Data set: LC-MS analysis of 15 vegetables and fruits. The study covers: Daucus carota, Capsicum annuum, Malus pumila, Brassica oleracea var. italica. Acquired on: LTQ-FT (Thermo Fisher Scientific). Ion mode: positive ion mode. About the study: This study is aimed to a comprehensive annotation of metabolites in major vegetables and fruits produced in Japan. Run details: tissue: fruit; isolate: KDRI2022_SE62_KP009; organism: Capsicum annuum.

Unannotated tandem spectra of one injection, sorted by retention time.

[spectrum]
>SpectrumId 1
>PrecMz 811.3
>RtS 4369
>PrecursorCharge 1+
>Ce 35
mz | norm. int.
:--- | :---
254.3 | 6
313.1 | 11
507.5 | 5
549.0 | 11
618.5 | 21
620.1 | 25
651.7 | 9
663.5 | 46
720.5 | 27
749.8 | 18
755.1 | 55
766.0 | 14
774.4 | 24
779.3 | 100
780.5 | 24
787.7 | 21
793.8 | 30
795.1 | 9

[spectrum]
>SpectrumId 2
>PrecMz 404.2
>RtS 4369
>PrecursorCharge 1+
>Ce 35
mz | norm. int.
:--- | :---
154.9 | 4
268.0 | 2
273.0 | 2
308.4 | 1
314.6 | 2
317.1 | 1
327.4 | 1
335.9 | 2
369.5 | 1
377.2 | 1
387.6 | 43
388.2 | 100

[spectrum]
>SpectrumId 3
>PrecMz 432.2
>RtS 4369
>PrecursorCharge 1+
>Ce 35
mz | norm. int.
:--- | :---
127.0 | 2
263.1 | 4
265.2 | 2
267.0 | 5
281.1 | 8
369.2 | 7
387.1 | 100
414.2 | 1
415.2 | 1

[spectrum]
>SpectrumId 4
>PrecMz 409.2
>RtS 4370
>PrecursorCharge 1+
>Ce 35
mz | norm. int.
:--- | :---
176.9 | 3
192.9 | 3
209.3 | 2
221.0 | 3
283.2 | 3
289.1 | 100
297.4 | 2
348.6 | 4
349.3 | 5
351.3 | 3
363.1 | 3
366.4 | 3
368.0 | 4
372.2 | 4
379.2 | 15
390.4 | 45
391.3 | 33
396.5 | 2

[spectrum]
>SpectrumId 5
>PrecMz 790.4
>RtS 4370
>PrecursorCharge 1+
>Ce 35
mz | norm. int.
:--- | :---
404.0 | 30
405.9 | 29
447.3 | 24
526.5 | 53
629.6 | 72
630.3 | 27
680.3 | 21
720.9 | 37
728.2 | 77
738.1 | 40
753.8 | 100
773.3 | 77
774.5 | 48

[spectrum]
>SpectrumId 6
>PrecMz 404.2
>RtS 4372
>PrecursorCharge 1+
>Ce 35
mz | norm. int.
:--- | :---
154.7 | 2
327.1 | 1
356.3 | 1
385.0 | 1
387.4 | 16
388.2 | 100

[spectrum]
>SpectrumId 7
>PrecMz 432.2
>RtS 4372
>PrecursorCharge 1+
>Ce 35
mz | norm. int.
:--- | :---
263.0 | 2
265.1 | 2
267.0 | 4
281.1 | 10
369.1 | 6
387.1 | 100
414.3 | 1
415.3 | 1

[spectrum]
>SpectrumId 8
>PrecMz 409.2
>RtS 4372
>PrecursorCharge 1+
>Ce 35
mz | norm. int.
:--- | :---
215.4 | 3
229.1 | 3
245.2 | 2
251.1 | 2
256.1 | 3
289.1 | 100
290.1 | 3
332.5 | 3
345.0 | 2
349.3 | 5
350.8 | 3
363.2 | 3
366.1 | 3
372.8 | 4
379.2 | 11
390.4 | 49
391.3 | 33
399.9 | 4

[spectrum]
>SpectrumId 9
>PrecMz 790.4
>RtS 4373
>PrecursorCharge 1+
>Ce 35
mz | norm. int.
:--- | :---
425.4 | 63
427.3 | 29
432.0 | 33
436.1 | 39
462.3 | 29
476.1 | 30
511.0 | 48
535.4 | 46
549.1 | 28
591.5 | 39
630.8 | 68
645.3 | 61
667.5 | 28
732.4 | 100
745.9 | 85
748.1 | 69
774.2 | 85
774.9 | 84

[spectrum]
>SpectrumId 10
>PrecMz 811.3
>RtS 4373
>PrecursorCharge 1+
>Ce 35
mz | norm. int.
:--- | :---
255.2 | 13
309.2 | 29
409.3 | 26
426.7 | 10
443.5 | 17
484.1 | 33
541.7 | 10
572.9 | 21
580.7 | 23
585.0 | 17
635.0 | 10
650.4 | 39
655.3 | 12
723.1 | 38
768.8 | 13
777.2 | 18
781.0 | 31
795.1 | 100

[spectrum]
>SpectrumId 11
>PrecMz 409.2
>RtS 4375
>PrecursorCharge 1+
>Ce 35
mz | norm. int.
:--- | :---
223.8 | 2
229.2 | 2
245.0 | 3
289.1 | 100
290.1 | 4
291.0 | 2
321.3 | 3
332.2 | 2
333.0 | 2
348.5 | 6
349.4 | 3
351.4 | 3
363.1 | 7
373.4 | 4
379.1 | 13
390.5 | 53
391.4 | 20
392.3 | 5

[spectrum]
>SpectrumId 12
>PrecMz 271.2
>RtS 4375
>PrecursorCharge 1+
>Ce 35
mz | norm. int.
:--- | :---
97.0 | 4
108.9 | 6
126.9 | 3
137.0 | 6
143.1 | 8
147.1 | 3
170.7 | 4
173.3 | 4
174.8 | 6
199.3 | 6
201.1 | 5
210.9 | 14
213.0 | 5
229.4 | 5
235.1 | 9
253.1 | 100
265.1 | 3
271.1 | 8

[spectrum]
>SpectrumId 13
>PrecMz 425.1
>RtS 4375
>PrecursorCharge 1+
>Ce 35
mz | norm. int.
:--- | :---
175.1 | 10
197.2 | 10
237.1 | 13
245.1 | 22
285.3 | 23
305.5 | 29
323.4 | 20
336.4 | 28
341.2 | 25
365.1 | 28
366.3 | 21
367.1 | 23
368.2 | 14
382.4 | 19
398.6 | 25
402.3 | 14
407.4 | 88
408.2 | 100

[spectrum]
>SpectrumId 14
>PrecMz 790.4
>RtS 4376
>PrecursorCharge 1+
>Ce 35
mz | norm. int.
:--- | :---
318.4 | 38
402.4 | 24
422.6 | 14
541.6 | 11
588.2 | 19
696.0 | 9
702.0 | 8
721.8 | 41
732.7 | 27
749.7 | 49
755.6 | 35
757.1 | 44
760.3 | 46
772.7 | 100
774.5 | 67

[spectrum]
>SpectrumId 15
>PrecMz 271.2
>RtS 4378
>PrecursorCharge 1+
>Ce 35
mz | norm. int.
:--- | :---
109.0 | 4
128.8 | 3
132.9 | 3
143.0 | 7
157.0 | 7
161.1 | 5
165.1 | 4
171.0 | 6
175.1 | 6
193.0 | 9
211.0 | 4
215.2 | 6
225.0 | 4
229.1 | 3
234.8 | 6
243.2 | 5
253.0 | 100
254.2 | 4

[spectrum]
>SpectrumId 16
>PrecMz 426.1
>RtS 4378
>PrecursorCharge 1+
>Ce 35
mz | norm. int.
:--- | :---
267.1 | 12
285.3 | 20
291.4 | 17
304.4 | 19
305.5 | 20
310.0 | 12
317.3 | 10
338.0 | 10
363.0 | 12
365.3 | 8
366.5 | 15
371.3 | 9
379.3 | 10
381.8 | 20
391.1 | 9
395.2 | 13
407.3 | 100
408.3 | 53

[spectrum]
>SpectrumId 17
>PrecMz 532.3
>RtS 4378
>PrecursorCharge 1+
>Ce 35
mz | norm. int.
:--- | :---
150.7 | 11
177.0 | 14
282.6 | 12
295.5 | 12
309.1 | 13
340.7 | 11
343.2 | 11
372.6 | 8
387.1 | 62
442.0 | 26
451.2 | 11
467.2 | 11
486.3 | 10
496.1 | 12
501.9 | 8
508.8 | 34
514.4 | 100
515.3 | 11

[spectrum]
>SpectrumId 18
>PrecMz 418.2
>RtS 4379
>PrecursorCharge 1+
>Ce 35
mz | norm. int.
:--- | :---
127.0 | 1
263.1 | 1
266.2 | 1
267.0 | 2
268.1 | 2
281.1 | 4
282.2 | 5
315.3 | 2
369.9 | 7
373.2 | 2
387.2 | 14
388.2 | 100
401.3 | 4

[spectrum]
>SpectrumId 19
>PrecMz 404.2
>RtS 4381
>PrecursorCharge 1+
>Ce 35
mz | norm. int.
:--- | :---
281.1 | 2
341.3 | 1
355.1 | 3
369.3 | 2
387.0 | 100

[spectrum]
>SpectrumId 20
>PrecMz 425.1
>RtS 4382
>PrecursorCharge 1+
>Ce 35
mz | norm. int.
:--- | :---
183.1 | 6
245.2 | 6
267.4 | 6
304.4 | 100
305.4 | 16
313.1 | 6
321.2 | 12
323.2 | 8
365.2 | 11
366.1 | 10
367.2 | 9
381.3 | 8
389.1 | 12
393.3 | 10
397.3 | 6
406.2 | 58
407.4 | 70
408.3 | 7

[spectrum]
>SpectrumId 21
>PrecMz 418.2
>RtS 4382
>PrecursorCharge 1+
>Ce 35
mz | norm. int.
:--- | :---
127.0 | 1
263.0 | 2
265.1 | 1
267.0 | 3
281.1 | 8
369.2 | 7
387.1 | 100

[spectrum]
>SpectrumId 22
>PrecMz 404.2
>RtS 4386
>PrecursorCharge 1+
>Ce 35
mz | norm. int.
:--- | :---
280.9 | 2
314.3 | 1
323.3 | 2
337.3 | 2
341.2 | 9
355.3 | 7
358.4 | 1
359.2 | 2
368.1 | 2
369.3 | 4
385.7 | 2
386.3 | 14
387.0 | 100
394.7 | 2

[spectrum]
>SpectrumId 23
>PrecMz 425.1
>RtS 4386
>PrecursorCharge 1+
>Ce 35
mz | norm. int.
:--- | :---
267.0 | 7
269.5 | 9
281.4 | 11
283.3 | 8
304.5 | 48
305.4 | 20
311.2 | 16
323.2 | 10
347.6 | 7
363.9 | 7
365.3 | 33
366.4 | 23
367.3 | 8
379.1 | 10
389.1 | 16
397.5 | 8
406.3 | 52
407.3 | 100

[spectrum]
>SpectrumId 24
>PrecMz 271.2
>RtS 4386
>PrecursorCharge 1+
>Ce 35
mz | norm. int.
:--- | :---
127.0 | 10
131.0 | 4
142.8 | 7
157.1 | 8
171.1 | 4
175.0 | 6
188.8 | 8
193.1 | 5
201.1 | 5
207.0 | 4
223.1 | 4
225.2 | 7
229.0 | 9
240.9 | 6
243.2 | 7
253.1 | 100
254.3 | 12
271.3 | 5

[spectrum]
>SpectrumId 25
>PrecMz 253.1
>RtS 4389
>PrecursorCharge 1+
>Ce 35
mz | norm. int.
:--- | :---
129.0 | 5
129.9 | 10
146.0 | 11
150.9 | 100
152.0 | 58
152.9 | 6
161.9 | 4
172.0 | 4
176.0 | 9
180.1 | 5
206.0 | 60
208.0 | 5
218.1 | 39
225.1 | 4
226.0 | 12
236.1 | 89
239.1 | 22
253.0 | 86

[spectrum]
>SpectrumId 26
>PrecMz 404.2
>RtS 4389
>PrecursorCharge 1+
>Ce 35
mz | norm. int.
:--- | :---
151.0 | 2
157.0 | 2
171.4 | 1
213.2 | 2
284.7 | 1
296.9 | 2
314.1 | 3
323.2 | 2
330.2 | 1
337.2 | 6
341.1 | 17
350.8 | 2
355.2 | 37
359.3 | 4
368.5 | 1
376.1 | 2
386.5 | 48
387.2 | 100

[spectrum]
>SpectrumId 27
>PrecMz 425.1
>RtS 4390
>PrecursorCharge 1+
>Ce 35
mz | norm. int.
:--- | :---
178.8 | 9
207.0 | 11
221.0 | 9
237.1 | 26
253.0 | 16
281.2 | 14
304.5 | 34
305.4 | 22
325.9 | 11
334.6 | 9
335.3 | 28
337.3 | 13
358.5 | 8
365.4 | 13
367.3 | 17
379.2 | 10
406.3 | 100
407.2 | 52

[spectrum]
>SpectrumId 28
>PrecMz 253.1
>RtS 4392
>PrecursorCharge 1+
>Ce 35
mz | norm. int.
:--- | :---
107.1 | 4
130.0 | 14
131.0 | 10
150.8 | 100
152.0 | 96
152.9 | 9
165.0 | 6
180.1 | 5
181.1 | 4
187.7 | 5
198.1 | 13
206.1 | 57
208.0 | 8
218.1 | 16
226.1 | 15
236.0 | 69
239.1 | 28
253.3 | 13

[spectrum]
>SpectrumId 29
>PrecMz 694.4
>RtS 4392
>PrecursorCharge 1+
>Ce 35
mz | norm. int.
:--- | :---
261.2 | 13
308.1 | 5
308.8 | 6
335.4 | 19
345.0 | 6
353.1 | 100
364.3 | 6
466.1 | 7
497.3 | 16
515.0 | 17
616.2 | 8
618.6 | 6
634.6 | 5
640.6 | 7
641.3 | 9
659.3 | 10
676.1 | 42
676.8 | 21

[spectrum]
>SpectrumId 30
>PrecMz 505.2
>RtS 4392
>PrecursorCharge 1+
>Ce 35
mz | norm. int.
:--- | :---
191.4 | 24
223.1 | 28
254.5 | 48
303.5 | 24
309.5 | 33
313.1 | 43
325.4 | 33
397.4 | 31
405.2 | 56
416.3 | 39
424.2 | 22
446.5 | 51
467.5 | 25
471.4 | 22
475.3 | 35
477.7 | 50
487.0 | 100
488.0 | 40

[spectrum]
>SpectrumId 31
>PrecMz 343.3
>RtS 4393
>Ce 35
mz | norm. int.
:--- | :---
247.2 | 2
307.2 | 4
325.2 | 100

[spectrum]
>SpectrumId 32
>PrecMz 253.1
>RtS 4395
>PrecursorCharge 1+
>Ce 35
mz | norm. int.
:--- | :---
116.1 | 3
129.0 | 9
130.0 | 10
150.9 | 99
151.9 | 100
153.0 | 14
156.0 | 4
170.0 | 7
176.2 | 6
182.1 | 4
186.2 | 9
198.0 | 15
206.0 | 25
218.0 | 6
226.0 | 18
236.0 | 39
239.1 | 35
253.1 | 7

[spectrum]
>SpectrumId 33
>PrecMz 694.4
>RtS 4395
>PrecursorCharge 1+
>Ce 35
mz | norm. int.
:--- | :---
243.2 | 24
261.2 | 21
335.2 | 5
352.5 | 14
353.2 | 100
436.9 | 5
497.1 | 11
514.3 | 28
515.2 | 9
579.5 | 7
586.8 | 5
619.1 | 7
635.5 | 5
641.6 | 4
649.9 | 5
659.4 | 13
676.1 | 4
676.7 | 23

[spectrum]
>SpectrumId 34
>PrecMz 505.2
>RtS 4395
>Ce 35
mz | norm. int.
:--- | :---
227.3 | 8
241.2 | 10
253.2 | 27
255.2 | 9
267.1 | 9
307.3 | 18
309.4 | 16
312.9 | 20
325.3 | 10
333.7 | 9
373.4 | 9
407.5 | 14
459.4 | 26
469.0 | 12
473.4 | 20
486.7 | 100
487.8 | 31
496.8 | 11

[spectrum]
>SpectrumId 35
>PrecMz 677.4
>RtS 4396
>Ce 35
mz | norm. int.
:--- | :---
255.1 | 13
331.2 | 9
367.1 | 9
381.2 | 8
388.1 | 8
395.3 | 8
449.8 | 6
461.5 | 12
477.4 | 8
483.9 | 8
513.4 | 33
514.4 | 100
515.5 | 38
547.1 | 6
595.0 | 11
605.0 | 16
642.0 | 12
659.3 | 36

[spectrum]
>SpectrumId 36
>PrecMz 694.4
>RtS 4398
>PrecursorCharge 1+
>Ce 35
mz | norm. int.
:--- | :---
243.2 | 10
261.3 | 17
335.3 | 21
353.3 | 100
403.4 | 3
497.3 | 17
513.8 | 4
514.7 | 41
568.5 | 4
608.0 | 3
612.6 | 5
618.0 | 3
659.5 | 7
662.3 | 6
663.6 | 4
674.6 | 10
676.4 | 28
677.1 | 5

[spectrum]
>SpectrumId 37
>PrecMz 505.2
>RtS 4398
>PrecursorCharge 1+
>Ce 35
mz | norm. int.
:--- | :---
253.1 | 70
254.1 | 44
263.1 | 21
310.2 | 44
311.2 | 68
343.0 | 21
359.1 | 23
367.1 | 30
391.7 | 25
413.2 | 43
415.1 | 36
427.1 | 28
431.3 | 25
435.4 | 26
460.4 | 24
461.4 | 45
469.8 | 41
487.3 | 100

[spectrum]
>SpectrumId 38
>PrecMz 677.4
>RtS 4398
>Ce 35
mz | norm. int.
:--- | :---
309.8 | 29
363.1 | 28
377.1 | 32
425.4 | 26
449.2 | 26
475.3 | 24
487.4 | 28
493.4 | 40
508.4 | 24
513.5 | 53
514.4 | 100
515.9 | 37
547.3 | 40
591.4 | 22
595.4 | 45
643.2 | 27
645.5 | 40
659.5 | 22

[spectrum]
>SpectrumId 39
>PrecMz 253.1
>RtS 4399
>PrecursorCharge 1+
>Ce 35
mz | norm. int.
:--- | :---
119.0 | 5
130.0 | 16
130.8 | 5
151.0 | 46
152.0 | 71
153.0 | 100
154.1 | 9
155.0 | 9
180.2 | 5
181.1 | 4
198.1 | 5
199.0 | 6
207.1 | 14
225.2 | 5
227.1 | 9
236.9 | 25
239.4 | 10
240.0 | 28

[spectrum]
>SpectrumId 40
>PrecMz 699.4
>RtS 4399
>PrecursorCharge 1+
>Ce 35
mz | norm. int.
:--- | :---
347.2 | 2
537.3 | 100
538.4 | 15

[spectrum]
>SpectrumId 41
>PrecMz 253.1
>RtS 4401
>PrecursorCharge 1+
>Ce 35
mz | norm. int.
:--- | :---
128.9 | 10
130.0 | 20
151.0 | 32
152.0 | 92
152.9 | 100
154.1 | 4
167.1 | 5
171.1 | 5
181.1 | 11
184.3 | 9
198.1 | 5
199.2 | 9
212.2 | 5
219.1 | 5
227.0 | 26
237.1 | 18
239.2 | 5
240.1 | 31

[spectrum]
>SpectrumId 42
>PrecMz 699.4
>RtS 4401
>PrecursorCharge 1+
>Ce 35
mz | norm. int.
:--- | :---
347.2 | 3
537.4 | 100
538.3 | 15

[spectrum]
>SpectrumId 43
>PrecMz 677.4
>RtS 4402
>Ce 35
mz | norm. int.
:--- | :---
407.1 | 67
425.1 | 53
477.0 | 32
485.3 | 28
513.5 | 63
514.5 | 100
515.5 | 76
517.1 | 38
561.0 | 26
561.8 | 30
570.2 | 33
575.2 | 53
603.3 | 36
644.2 | 41
645.7 | 42
649.3 | 40
658.3 | 31
659.3 | 40

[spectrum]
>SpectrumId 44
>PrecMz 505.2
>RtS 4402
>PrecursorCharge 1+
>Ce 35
mz | norm. int.
:--- | :---
253.1 | 100
254.1 | 48
254.8 | 15
287.1 | 12
306.5 | 14
308.2 | 11
313.3 | 10
327.7 | 11
358.2 | 8
420.4 | 12
431.2 | 8
445.2 | 8
448.1 | 9
459.6 | 12
460.3 | 22
487.5 | 38
488.3 | 26
496.9 | 33

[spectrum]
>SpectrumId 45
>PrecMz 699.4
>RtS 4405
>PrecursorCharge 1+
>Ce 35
mz | norm. int.
:--- | :---
347.1 | 2
537.4 | 100
538.3 | 13

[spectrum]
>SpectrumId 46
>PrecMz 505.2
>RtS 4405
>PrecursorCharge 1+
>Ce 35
mz | norm. int.
:--- | :---
184.0 | 6
213.2 | 5
234.1 | 5
252.0 | 7
253.1 | 100
254.1 | 81
255.8 | 9
282.4 | 9
313.1 | 6
315.4 | 5
369.2 | 11
379.8 | 5
407.8 | 4
432.4 | 5
446.1 | 5
487.3 | 11
488.3 | 29
497.7 | 5

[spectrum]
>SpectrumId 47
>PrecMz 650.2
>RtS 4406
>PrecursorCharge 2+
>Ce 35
mz | norm. int.
:--- | :---
398.1 | 4
524.1 | 100

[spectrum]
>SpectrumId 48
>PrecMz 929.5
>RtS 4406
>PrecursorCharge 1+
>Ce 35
mz | norm. int.
:--- | :---
437.5 | 47
439.2 | 26
444.8 | 43
461.5 | 46
551.1 | 20
641.9 | 41
642.9 | 16
661.6 | 60
678.4 | 37
694.5 | 39
697.2 | 100
737.5 | 41
739.5 | 49
749.8 | 96
765.3 | 23
867.3 | 86
885.7 | 81
911.1 | 28

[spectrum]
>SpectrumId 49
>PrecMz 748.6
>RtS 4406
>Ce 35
mz | norm. int.
:--- | :---
303.4 | 52
370.4 | 30
454.3 | 43
459.2 | 61
477.3 | 47
495.3 | 35
495.9 | 100
555.9 | 31
577.5 | 69
606.2 | 22
610.4 | 70
613.3 | 46
622.4 | 24
658.0 | 35
685.7 | 51
699.9 | 27
729.9 | 50
731.1 | 34

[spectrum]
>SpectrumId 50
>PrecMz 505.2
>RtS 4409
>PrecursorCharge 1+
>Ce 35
mz | norm. int.
:--- | :---
253.1 | 73
254.1 | 100
254.9 | 3
256.4 | 2
269.5 | 2
312.9 | 3
328.3 | 3
346.0 | 2
383.0 | 3
387.4 | 2
404.6 | 2
425.4 | 4
438.2 | 2
447.4 | 4
460.4 | 3
475.2 | 2
487.7 | 6
488.5 | 6

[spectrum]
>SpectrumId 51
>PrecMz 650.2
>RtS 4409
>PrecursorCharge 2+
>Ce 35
mz | norm. int.
:--- | :---
398.1 | 9
524.1 | 100

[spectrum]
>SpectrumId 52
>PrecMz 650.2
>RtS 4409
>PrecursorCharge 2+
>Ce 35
mz | norm. int.
:--- | :---
398.0 | 4
524.0 | 100
524.7 | 3

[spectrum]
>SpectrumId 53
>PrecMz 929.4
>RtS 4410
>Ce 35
mz | norm. int.
:--- | :---
281.2 | 41
422.3 | 45
425.2 | 52
541.3 | 71
549.4 | 45
588.2 | 100
596.1 | 17
606.2 | 81
613.4 | 34
677.1 | 22
688.3 | 54
694.4 | 32
721.6 | 39

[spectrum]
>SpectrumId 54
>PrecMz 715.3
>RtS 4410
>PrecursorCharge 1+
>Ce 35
mz | norm. int.
:--- | :---
253.1 | 23
293.0 | 27
437.2 | 31
455.1 | 22
463.2 | 54
469.3 | 37
539.4 | 36
553.4 | 59
554.6 | 34
588.2 | 52
589.1 | 97
611.5 | 100
627.5 | 53
669.1 | 54
687.9 | 41
692.2 | 38
696.5 | 40
697.3 | 41

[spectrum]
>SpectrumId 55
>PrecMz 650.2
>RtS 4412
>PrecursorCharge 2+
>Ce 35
mz | norm. int.
:--- | :---
352.0 | 2
398.1 | 11
524.1 | 100
604.0 | 2

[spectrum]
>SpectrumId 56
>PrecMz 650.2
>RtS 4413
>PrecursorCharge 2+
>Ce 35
mz | norm. int.
:--- | :---
398.0 | 4
524.1 | 100

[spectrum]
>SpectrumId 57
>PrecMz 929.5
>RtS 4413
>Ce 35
mz | norm. int.
:--- | :---
426.2 | 20
471.6 | 22
489.1 | 28
593.0 | 11
613.8 | 49
641.3 | 41
676.9 | 100
678.1 | 28
693.3 | 23
694.0 | 93
737.3 | 85
802.8 | 66
821.6 | 46
839.4 | 41
869.5 | 39
893.4 | 26
910.6 | 100
915.4 | 30

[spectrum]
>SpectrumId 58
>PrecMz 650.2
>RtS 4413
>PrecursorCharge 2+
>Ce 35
mz | norm. int.
:--- | :---
398.0 | 1
398.9 | 2
524.4 | 100
525.2 | 1

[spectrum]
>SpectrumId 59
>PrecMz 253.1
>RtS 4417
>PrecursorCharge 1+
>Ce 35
mz | norm. int.
:--- | :---
105.3 | 3
129.0 | 15
129.9 | 10
147.0 | 3
151.0 | 95
151.9 | 100
153.1 | 8
165.9 | 2
168.1 | 6
170.1 | 4
183.1 | 3
185.1 | 3
198.2 | 4
225.5 | 2
226.1 | 23
238.0 | 7
239.1 | 24
253.1 | 27

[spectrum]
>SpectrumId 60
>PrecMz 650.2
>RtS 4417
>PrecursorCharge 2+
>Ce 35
mz | norm. int.
:--- | :---
352.1 | 1
397.5 | 1
398.2 | 10
524.0 | 100
603.9 | 2

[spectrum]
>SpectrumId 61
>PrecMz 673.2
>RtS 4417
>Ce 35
mz | norm. int.
:--- | :---
253.1 | 16
379.0 | 17
418.6 | 32
421.1 | 100
457.4 | 32
463.3 | 17
483.5 | 18
492.5 | 22
511.5 | 22
547.2 | 27
567.2 | 22
567.9 | 21
617.9 | 21
618.7 | 25
626.3 | 17
646.0 | 20
654.8 | 37
655.6 | 21

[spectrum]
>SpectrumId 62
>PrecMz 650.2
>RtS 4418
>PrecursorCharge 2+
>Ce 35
mz | norm. int.
:--- | :---
398.0 | 1
399.0 | 1
524.4 | 100
525.2 | 2

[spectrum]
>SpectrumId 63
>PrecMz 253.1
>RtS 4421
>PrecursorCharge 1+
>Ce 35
mz | norm. int.
:--- | :---
94.8 | 4
103.0 | 3
128.9 | 6
129.8 | 14
150.9 | 95
152.0 | 100
152.9 | 5
166.0 | 4
167.2 | 4
180.0 | 4
184.9 | 3
198.0 | 9
206.0 | 4
217.9 | 6
226.2 | 19
236.0 | 6
239.0 | 18
253.0 | 52

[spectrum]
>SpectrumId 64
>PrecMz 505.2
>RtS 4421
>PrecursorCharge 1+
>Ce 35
mz | norm. int.
:--- | :---
151.0 | 15
228.5 | 9
253.1 | 100
309.2 | 8
313.4 | 18
320.3 | 19
334.8 | 8
341.0 | 17
345.3 | 11
355.1 | 17
399.7 | 22
407.6 | 9
447.1 | 24
458.2 | 16
458.9 | 18
466.9 | 8
487.3 | 18
505.0 | 19

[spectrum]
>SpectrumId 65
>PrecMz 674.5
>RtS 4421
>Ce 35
mz | norm. int.
:--- | :---
273.4 | 8
315.7 | 6
404.0 | 20
408.0 | 10
417.4 | 9
420.5 | 6
465.3 | 9
507.1 | 10
513.3 | 44
534.8 | 11
548.1 | 100
562.7 | 22
576.2 | 7
592.3 | 7
617.7 | 8
627.7 | 7
628.5 | 6
656.2 | 49

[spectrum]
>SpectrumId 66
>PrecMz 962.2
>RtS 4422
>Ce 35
mz | norm. int.
:--- | :---
368.2 | 29
379.4 | 43
414.9 | 14
436.2 | 41
553.4 | 14
633.4 | 57
710.9 | 35
753.2 | 49
759.0 | 85
781.4 | 31
799.4 | 100
853.7 | 35
889.0 | 24
903.4 | 36
916.6 | 42

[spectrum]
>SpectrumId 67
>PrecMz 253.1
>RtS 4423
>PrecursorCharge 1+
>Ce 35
mz | norm. int.
:--- | :---
102.9 | 5
122.9 | 4
129.1 | 4
129.9 | 12
151.0 | 76
152.0 | 100
153.1 | 9
169.9 | 4
180.1 | 4
186.2 | 7
198.0 | 22
206.1 | 4
210.2 | 4
225.0 | 4
226.0 | 8
236.1 | 8
239.1 | 23
240.3 | 5

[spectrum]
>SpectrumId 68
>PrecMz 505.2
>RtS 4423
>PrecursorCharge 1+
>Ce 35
mz | norm. int.
:--- | :---
197.1 | 10
213.0 | 10
253.1 | 100
254.3 | 10
265.3 | 17
291.0 | 19
309.1 | 12
310.2 | 11
310.9 | 12
411.4 | 11
431.1 | 24
469.8 | 11
473.3 | 16
474.1 | 10
477.9 | 11
486.6 | 51
487.5 | 24
505.0 | 25

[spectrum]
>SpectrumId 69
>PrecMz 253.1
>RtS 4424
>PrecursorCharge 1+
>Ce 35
mz | norm. int.
:--- | :---
104.0 | 4
130.0 | 17
130.9 | 13
150.9 | 49
151.9 | 90
152.9 | 100
154.0 | 5
165.9 | 4
168.7 | 5
179.2 | 4
181.1 | 4
185.0 | 6
199.2 | 9
213.1 | 8
227.1 | 6
237.2 | 17
239.0 | 7
240.1 | 32

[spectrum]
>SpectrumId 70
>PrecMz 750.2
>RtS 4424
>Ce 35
mz | norm. int.
:--- | :---
384.9 | 39
411.2 | 49
412.0 | 41
437.7 | 78
453.7 | 49
490.3 | 72
497.1 | 42
497.9 | 59
548.3 | 58
617.6 | 56
624.0 | 100
653.9 | 38
669.1 | 47
689.6 | 38
692.0 | 46
692.9 | 61
721.9 | 60
731.6 | 51

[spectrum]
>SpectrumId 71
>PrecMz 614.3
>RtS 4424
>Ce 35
mz | norm. int.
:--- | :---
271.2 | 28
309.4 | 22
345.2 | 24
361.2 | 47
395.4 | 23
449.0 | 25
457.4 | 20
459.2 | 24
481.9 | 37
487.5 | 67
540.4 | 32
547.7 | 19
568.3 | 100
571.0 | 27
581.3 | 19
595.7 | 66
596.4 | 42
597.5 | 31

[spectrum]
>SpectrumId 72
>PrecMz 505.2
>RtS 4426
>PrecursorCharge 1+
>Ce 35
mz | norm. int.
:--- | :---
253.0 | 100
255.5 | 10
299.1 | 10
307.4 | 14
311.7 | 18
312.9 | 14
325.5 | 11
417.5 | 21
428.6 | 15
429.8 | 17
431.0 | 19
459.1 | 16
461.6 | 11
486.3 | 12
487.3 | 37
489.6 | 11
495.6 | 12
505.1 | 11

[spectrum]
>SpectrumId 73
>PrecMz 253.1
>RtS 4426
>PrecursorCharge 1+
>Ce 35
mz | norm. int.
:--- | :---
128.9 | 8
130.0 | 11
151.0 | 33
151.9 | 84
153.0 | 100
154.1 | 9
157.1 | 6
171.2 | 7
184.1 | 5
187.1 | 5
198.5 | 9
199.2 | 10
207.1 | 5
219.0 | 9
227.2 | 19
237.1 | 22
239.0 | 14
240.1 | 34

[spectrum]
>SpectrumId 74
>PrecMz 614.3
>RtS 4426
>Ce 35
mz | norm. int.
:--- | :---
344.1 | 16
349.3 | 14
384.6 | 12
425.5 | 12
452.1 | 15
467.5 | 18
474.6 | 13
479.4 | 15
487.5 | 21
497.6 | 11
507.1 | 16
522.0 | 21
554.5 | 13
567.3 | 30
570.0 | 14
579.3 | 18
596.3 | 100
597.3 | 30
